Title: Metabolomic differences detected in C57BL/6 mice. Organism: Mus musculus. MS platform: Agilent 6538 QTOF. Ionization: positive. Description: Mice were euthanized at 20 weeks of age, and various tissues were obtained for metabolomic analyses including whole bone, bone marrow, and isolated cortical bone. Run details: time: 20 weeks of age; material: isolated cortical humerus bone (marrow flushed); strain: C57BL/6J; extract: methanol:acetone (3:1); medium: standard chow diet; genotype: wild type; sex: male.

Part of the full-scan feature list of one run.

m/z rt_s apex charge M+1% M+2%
107.006 763 1.2e3 - - -
231.905 764 2.3e3 - - -
104.104 764 1.3e3 - - -
241.877 766 1.6e3 - - -
204.884 766 1.3e3 - - -
102.123 770 2.2e3 - - -
105.068 770 1.2e3 - - -
156.135 770 1.2e3 - - -
133.072 771 1.3e3 - - -
124.963 773 4.0e3 - - -
137.106 774 3.0e3 - - -
120.964 774 2.6e3 - - -
128.948 774 1.4e3 - - -
143.991 777 1.8e3 - - -
197.915 777 1.4e3 - - -
102.127 777 1.3e3 - - -
116.928 778 1.6e3 - - -
244.915 779 1.8e3 - - -
148.110 779 1.7e3 - - -
262.918 781 1.8e3 - - -
305.148 781 1.8e3 - - -
221.874 781 1.4e3 - - -
437.183 785 1.3e3 - - -
244.910 786 1.7e3 - - -
212.140 786 1.6e3 - - -
267.113 786 1.2e3 - - -
285.271 787 1.6e3 - - -
139.104 787 1.6e3 - - -
197.910 789 1.4e3 - - -
143.995 790 2.5e3 - - -
214.910 792 3.2e3 - - -
301.134 794 1.7e3 - - -
615.742 794 1.4e3 - - -
217.097 796 4.0e3 - - -
137.102 796 2.8e3 - - -
616.735 796 1.5e3 - - -
148.906 796 1.2e3 - - -
150.123 798 2.2e3 - - -
102.123 798 1.7e3 - - -
139.100 800 1.7e3 - - -
130.998 802 1.6e3 - - -
305.148 802 1.5e3 - - -
124.963 804 4.2e3 - - -
158.959 804 1.5e3 - - -
107.006 804 1.3e3 - - -
111.943 805 1.5e3 - - -
114.955 809 2.2e3 - - -
285.271 809 1.5e3 - - -
157.886 809 1.2e3 - - -
220.932 813 1.9e3 - - -
164.925 815 1.4e3 - - -
110.067 820 1.4e3 - - -
204.884 820 1.4e3 - - -
267.113 820 1.2e3 - - -
143.991 822 2.0e3 - - -
288.912 822 1.3e3 - - -
193.972 823 1.4e3 - - -
102.127 823 1.4e3 - - -
222.895 823 1.2e3 - - -
158.959 824 1.5e3 - - -
243.936 824 1.3e3 - - -
102.123 827 1.5e3 - - -
137.106 830 4.1e3 - - -
126.961 830 2.3e3 - - -
240.953 831 1.2e3 - - -
120.964 832 2.4e3 - - -
114.088 832 1.3e3 - - -
231.905 834 2.1e3 - - -
554.634 834 1.3e3 - - -
214.915 835 3.3e3 - - -
217.103 837 2.9e3 - - -
123.962 838 1.8e3 - - -
193.991 838 1.3e3 - - -
139.100 841 1.3e3 - - -
218.915 842 1.2e3 - - -
152.901 842 1.2e3 - - -
137.958 843 1.8e3 - - -
138.097 845 8.2e3 - - -
102.937 845 1.3e3 - - -
158.972 846 1.2e3 - - -
124.963 847 3.6e3 - - -
198.909 847 1.8e3 - - -
116.102 847 1.2e3 - - -
197.910 849 1.5e3 - - -
108.080 850 2.2e3 - - -
148.110 850 1.4e3 - - -
110.067 850 1.2e3 - - -
217.103 852 3.1e3 - - -
353.263 852 2.0e3 - - -
103.952 853 9.3e3 - - -
120.968 853 2.3e3 - - -
114.951 853 2.3e3 - - -
126.961 854 1.8e3 - - -
104.104 854 1.3e3 - - -
218.915 856 1.5e3 - - -
116.928 856 1.3e3 - - -
137.962 857 2.6e3 - - -
139.104 857 1.5e3 - - -
240.953 857 1.3e3 - - -
137.102 858 2.5e3 - - -
143.995 862 2.1e3 - - -
125.984 864 1.8e3 - - -
305.148 864 1.6e3 - - -
217.097 865 3.5e3 - - -
111.940 865 1.5e3 - - -
102.127 865 1.2e3 - - -
295.147 867 2.6e3 - - -
108.077 867 2.4e3 - - -
425.210 867 1.3e3 - - -
120.964 868 2.4e3 - - -
102.123 869 1.2e3 - - -
243.936 869 1.2e3 - - -
150.123 872 2.5e3 - - -
240.953 873 1.3e3 - - -
437.183 875 1.4e3 - - -
256.261 875 1.2e3 - - -
124.959 876 3.0e3 - - -
137.102 876 2.4e3 - - -
114.951 876 1.5e3 - - -
267.113 876 1.2e3 - - -
137.106 877 3.1e3 - - -
205.905 877 2.0e3 - - -
217.103 879 3.4e3 - - -
226.948 879 1.8e3 - - -
128.948 879 1.7e3 - - -
148.110 881 1.3e3 - - -
138.101 883 6.3e3 - - -
285.271 883 2.3e3 - - -
162.916 883 1.8e3 - - -
143.991 883 1.7e3 - - -
132.899 883 1.4e3 - - -
120.964 886 2.5e3 - - -
437.190 886 1.4e3 - - -
239.234 886 1.2e3 - - -
226.152 887 1.3e3 - - -
220.927 891 1.8e3 - - -
126.961 894 1.5e3 - - -
120.968 895 2.3e3 - - -
141.957 895 1.6e3 - - -
166.128 898 1.6e3 - - -
217.097 899 4.1e3 - - -
161.977 899 1.7e3 - - -
195.909 899 1.7e3 - - -
204.884 901 1.3e3 - - -
256.902 901 1.2e3 - - -
282.897 901 1.2e3 - - -
285.271 903 2.3e3 1 25 -
245.095 903 1.6e3 - - -
217.103 905 4.1e3 - - -
110.941 905 1.7e3 - - -
173.076 905 1.3e3 - - -
142.970 906 2.3e3 - - -
137.958 906 2.0e3 - - -
110.067 907 1.3e3 - - -
353.263 909 2.5e3 - - -
111.943 909 1.3e3 - - -
138.994 910 1.8e3 - - -
143.991 910 1.5e3 - - -
138.097 911 7.6e3 - - -
124.963 913 3.3e3 - - -
116.928 913 1.3e3 - - -
288.918 914 1.5e3 - - -
212.140 914 1.5e3 - - -
239.234 914 1.4e3 - - -
158.972 916 1.6e3 - - -
138.101 917 6.3e3 - - -
111.940 917 1.7e3 - - -
162.123 917 1.3e3 - - -
156.135 918 1.3e3 - - -
226.948 920 2.6e3 - - -
231.900 920 2.3e3 - - -
128.948 920 1.2e3 - - -
126.124 921 2.7e3 - - -
353.256 921 1.8e3 - - -
143.995 921 1.7e3 - - -
276.886 922 1.3e3 - - -
99.998 924 1.4e3 - - -
126.965 924 1.2e3 - - -
141.957 925 1.8e3 - - -
217.097 928 3.0e3 - - -
285.271 928 1.9e3 1 30 -
102.127 928 1.7e3 - - -
116.973 928 1.3e3 - - -
109.099 929 1.3e3 - - -
270.912 931 1.7e3 - - -
102.951 931 1.3e3 - - -
212.140 931 1.3e3 - - -
437.183 931 1.2e3 - - -
160.176 932 1.5e3 - - -
353.263 933 1.9e3 - - -
217.103 935 3.5e3 - - -
102.053 935 1.4e3 - - -
166.128 935 1.3e3 - - -
244.915 936 3.0e3 - - -
158.959 937 1.2e3 - - -
138.097 939 6.0e3 - - -
164.925 939 1.6e3 - - -
305.148 939 1.5e3 - - -
120.968 940 2.4e3 - - -
381.291 940 1.4e3 - - -
